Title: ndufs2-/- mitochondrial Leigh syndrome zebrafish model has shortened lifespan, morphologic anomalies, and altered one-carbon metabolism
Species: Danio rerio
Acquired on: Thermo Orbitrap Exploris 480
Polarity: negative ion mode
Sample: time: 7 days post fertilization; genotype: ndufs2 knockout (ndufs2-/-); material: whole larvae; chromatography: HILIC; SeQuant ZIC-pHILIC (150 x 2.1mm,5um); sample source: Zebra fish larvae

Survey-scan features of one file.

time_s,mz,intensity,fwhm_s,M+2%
489,94.981,6.4e5,53,-
489,218.036,4.4e5,13,-
489,322.079,3.6e5,7,-
489,383.084,2.7e5,9,-
489,256.094,2.1e5,10,-
489,320.063,1.9e5,13,-
489,497.095,1.7e5,7,-
491,327.048,1.2e6,11,-
491,336.088,1.1e6,10,-
491,147.043,8.5e5,6,-
491,342.092,6.7e5,7,-
491,196.026,5.7e5,11,-
491,314.065,5.6e5,9,-
491,258.062,3.8e5,9,-
491,131.083,3.1e5,9,-
491,228.037,2.4e5,10,-
491,358.066,2.4e5,6,-
491,226.778,2.2e5,28,-
491,351.094,2.2e5,10,-
491,129.067,2.0e5,6,-
491,397.115,1.9e5,9,-
491,157.062,1.9e5,96,-
491,244.023,1.8e5,10,-
491,423.031,1.7e5,10,-
491,425.569,1.7e5,11,-
491,498.148,1.5e5,7,-
491,515.092,1.5e5,9,-
492,331.056,2.2e6,7,9
492,160.062,1.5e6,7,-
492,225.065,9.7e5,14,-
492,228.049,7.5e5,11,-
492,184.002,6.0e5,11,-
492,488.163,4.8e5,9,-
492,152.003,4.0e5,10,-
492,379.136,3.5e5,23,-
492,293.100,2.5e5,6,-
492,317.058,2.5e5,6,-
492,365.109,2.3e5,13,-
492,171.041,2.1e5,11,-
492,250.094,1.9e5,9,-
492,476.166,1.9e5,6,-
492,255.197,1.8e5,57,-
492,215.057,1.8e5,38,-
492,167.026,1.7e5,14,-
492,165.022,1.6e5,10,-
492,228.065,1.5e5,14,-
492,659.232,1.4e5,7,-
492,369.099,1.4e5,7,-
494,286.061,1.6e6,10,-
494,247.094,9.6e5,9,-
494,337.064,9.0e5,9,-
494,243.099,8.1e5,9,-
494,353.037,7.3e5,9,-
494,166.018,3.8e5,10,-
494,375.019,3.2e5,6,-
494,152.036,2.3e5,14,-
494,204.005,2.3e5,10,-
494,257.240,2.0e5,10,-
494,520.130,1.7e5,7,-
494,185.155,1.6e5,17,-
494,403.184,1.5e5,7,-
494,86.025,1.4e5,47,-
495,337.078,1.0e6,9,-
496,301.066,9.4e5,6,-
496,222.045,8.3e5,9,-
496,343.092,6.6e5,9,-
496,313.152,5.3e5,10,-
496,285.073,4.6e5,17,-
496,232.083,3.5e5,11,-
496,249.056,3.4e5,13,-
496,329.097,2.9e5,6,-
496,422.112,2.5e5,7,-
496,316.116,2.4e5,7,-
496,317.136,2.4e5,7,-
496,187.062,2.0e5,26,-
496,295.094,1.6e5,7,-
496,241.181,1.6e5,28,-
498,272.055,1.6e6,10,-
498,344.083,9.4e5,7,-
498,421.086,7.8e5,9,-
498,142.051,5.7e5,14,-
498,162.041,3.9e5,20,-
498,360.057,3.4e5,6,-
498,182.044,3.0e5,7,-
498,304.116,2.8e5,16,-
498,257.240,2.4e5,6,-
498,204.034,2.2e5,10,-
498,217.072,2.0e5,7,-
498,317.040,2.0e5,6,-
498,451.091,1.9e5,14,-
498,315.097,1.7e5,6,-
498,443.105,1.7e5,9,-
499,330.068,8.5e5,9,-
499,465.109,4.4e5,9,-
499,322.101,3.8e5,7,-
499,212.093,3.2e5,11,-
499,98.025,3.1e5,34,-
499,245.078,2.9e5,10,-
499,543.138,2.7e5,7,-
499,286.105,2.4e5,13,-
